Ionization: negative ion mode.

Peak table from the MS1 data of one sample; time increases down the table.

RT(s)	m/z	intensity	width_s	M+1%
1257	601.149	2.5e3	17	-
1259	1104.321	6.2e3	12	48
1259	1045.167	2.7e3	9	-
1262	791.185	2.7e4	12	31
1262	975.180	2.3e4	12	40
1262	377.604	1.6e4	12	33
1262	823.196	1.3e4	12	36
1262	593.153	1.2e4	12	28
1262	400.608	9.0e3	12	46
1262	449.110	9.0e3	20	20
1262	251.738	8.2e3	12	30
1262	937.191	6.8e3	12	49
1262	931.174	6.6e3	12	37
1262	835.135	5.8e3	12	29
1262	755.709	5.4e3	9	-
1262	355.104	5.2e3	22	18
1262	267.074	4.9e3	12	28
1262	673.308	4.8e3	14	29
1262	859.173	4.0e3	12	-
1262	885.174	3.8e3	12	-
1262	1043.169	3.8e3	12	-
1262	845.241	3.0e3	9	-
1262	999.162	3.0e3	12	-
1262	434.603	2.2e3	9	-
1266	363.167	6.8e3	20	-
1269	619.191	5.1e3	13	-
1269	365.182	4.1e3	15	-
1272	623.185	1.4e4	13	25
1272	723.141	4.9e3	13	-
1272	577.179	3.5e3	15	-
1272	433.115	3.3e3	13	25
1272	655.154	2.8e3	13	-
1272	691.173	2.4e3	13	-
1272	829.120	2.2e3	16	-
1274	554.135	2.2e4	13	-
1274	622.123	3.1e3	13	-
1277	759.238	2.4e4	49	36
1277	491.178	1.1e4	19	23
1277	827.227	2.6e3	53	46
1277	505.158	2.5e3	13	-
1277	559.166	2.3e3	16	-
1280	387.167	8.4e3	19	22
1282	351.073	2.6e3	19	-
1285	341.088	5.2e3	19	-
1285	539.236	2.7e3	19	-
1285	553.215	2.5e3	17	25
1288	635.258	2.6e3	16	36
1291	653.196	2.7e3	14	-
1299	413.110	2.6e3	14	-
1302	717.174	9.1e3	22	34
1304	569.210	3.6e3	16	-
1307	1001.285	3.1e3	11	42
1307	500.137	2.4e3	11	-
1310	371.099	3.4e3	38	19
1310	561.152	2.5e3	21	28
1312	499.181	2.1e4	18	24
1312	605.159	1.4e4	18	27
1312	215.597	5.8e3	18	19
1312	609.149	5.7e3	13	25
1312	421.164	5.4e3	18	21
1312	734.300	5.3e3	21	39
1312	567.169	3.7e3	18	24
1312	673.147	2.9e3	21	-
1312	143.732	2.7e3	18	-
1312	465.114	2.5e3	21	-
1312	817.390	2.3e3	16	-
1312	467.112	2.3e3	29	-
1312	491.142	2.2e3	52	-
1315	655.155	3.2e3	15	27
1317	827.226	1.0e4	12	39
1317	329.088	7.5e3	20	17
1317	611.164	4.7e3	60	-
1317	539.236	4.2e3	15	28
1317	639.195	2.5e3	12	32
1317	365.182	2.2e3	20	-
1320	379.620	4.4e3	12	-
1320	377.183	2.3e3	20	-
1320	253.082	2.3e3	12	-
1322	435.188	3.3e3	30	-
1325	363.167	4.2e3	15	-
1325	427.183	2.6e3	20	-
1325	389.182	2.3e3	19	-
1327	762.182	1.2e4	20	40
1327	525.293	5.7e3	15	29
1327	370.101	2.6e3	25	32
1327	306.077	2.3e3	15	-
1330	633.242	8.8e3	17	34
1330	529.194	4.7e3	17	25
1330	709.162	3.0e3	58	34
1332	419.118	6.3e3	22	16
1332	669.081	3.0e3	18	-
1332	571.101	2.9e3	20	-
1335	641.175	1.5e4	63	-
1335	449.110	1.3e4	18	23
1335	495.115	9.7e3	18	23
1335	563.103	3.8e3	18	-
1335	401.110	2.4e3	18	-
1337	355.104	1.1e4	18	17
1337	433.115	3.5e3	66	-
1337	371.135	2.6e3	23	-
1337	305.162	2.4e3	13	-
1340	353.088	2.2e4	18	16
1340	375.070	3.7e3	16	-
1340	901.296	3.4e3	10	-
1340	351.168	3.0e3	15	-
1340	421.076	3.0e3	16	-
1340	363.128	2.1e3	18	-
1342	295.140	1.1e4	21	17
1342	337.151	7.7e3	18	15
1342	642.178	4.8e3	63	-
1342	191.056	2.6e3	18	-
1342	523.277	2.6e3	21	32
1342	469.105	2.3e3	23	-
1345	385.115	6.3e3	19	13
1345	484.079	2.8e3	299	-
1345	727.248	2.5e3	16	-
1353	775.233	4.2e3	14	-
1353	321.156	3.1e3	17	-
1359	401.110	4.2e3	15	22
1359	479.121	3.4e3	17	-
1359	525.126	2.8e3	17	31
1365	418.209	4.2e3	31	21
1365	857.203	4.2e3	12	-
1365	903.246	4.0e3	46	41
1365	756.195	2.4e3	15	-
1365	445.136	2.2e3	17	-
1368	625.143	6.3e3	14	30
1371	611.164	2.4e4	14	28
1371	711.167	3.4e3	17	28
1371	740.323	3.3e3	36	-
1371	725.157	3.0e3	14	-
1371	1214.685	2.3e3	169	-
1373	423.152	2.6e3	16	-
1376	349.106	5.5e3	881	-
1376	348.921	3.8e3	325	-
1379	683.178	3.0e3	36	24
1381	762.182	1.4e4	13	33
1381	633.242	5.0e3	16	26
1381	739.822	4.3e3	36	-
1381	590.055	3.8e3	303	-
1381	462.912	3.5e3	324	-
1381	370.101	3.3e3	13	36
1384	491.142	2.3e4	21	20
1384	416.091	1.2e4	903	20
1384	559.130	4.5e3	19	25
1384	380.129	4.1e3	911	-
1384	665.107	3.4e3	19	32
1384	613.228	2.3e3	11	-
1386	671.185	1.5e4	60	30
1389	463.126	2.7e3	57	22
1395	277.130	3.0e3	21	-
1397	903.246	1.8e4	13	42
1397	1270.577	3.0e3	14	-
1397	739.173	2.4e3	60	-
1400	709.162	1.6e4	16	30
1400	433.115	1.5e4	16	20
1400	286.950	1.2e4	332	-
1400	365.182	1.1e4	19	17
1400	595.169	1.0e4	21	27
1400	288.947	8.3e3	331	14
1400	815.140	6.9e3	16	42
1400	631.146	5.3e3	16	29
1400	354.938	3.6e3	302	-
1400	663.156	3.4e3	16	29
1400	320.588	2.7e3	16	-
1400	675.096	2.2e3	13	-
1400	677.093	2.2e3	11	-
1403	394.109	1.1e4	913	-
1403	771.202	9.4e3	21	38
1403	625.143	4.6e3	16	29
1403	697.214	4.1e3	420	-
1403	944.321	2.2e3	337	-
1405	659.798	8.4e3	38	-
1405	692.788	3.3e3	32	76
1405	660.299	2.8e3	35	-
1405	1226.588	2.8e3	38	58
1408	587.236	3.3e3	16	-
1408	627.244	2.7e3	18	-
1408	495.199	2.3e3	13	-
1411	739.821	1.0e4	11	75
1411	683.178	4.8e3	13	34
1411	745.777	4.7e3	35	62
1411	391.198	4.6e3	19	-
1413	435.188	8.4e3	19	18
1413	653.780	2.6e3	38	69
1413	1341.586	2.1e3	35	-
1413	503.176	2.1e3	24	-
1416	460.915	3.0e3	304	20
1419	640.136	7.7e3	39	30
1419	727.384	5.2e3	1004	-
1419	385.115	3.4e3	19	-
1419	529.155	2.7e3	14	-
1421	461.167	1.4e4	19	18
1421	657.169	3.6e3	56	-
1421	370.115	2.3e3	22	-
1427	468.152	8.0e3	17	22
1427	579.231	7.1e3	17	23
1427	408.077	3.3e3	17	-
1435	787.270	3.2e3	13	52
1438	1340.582	1.3e4	12	76
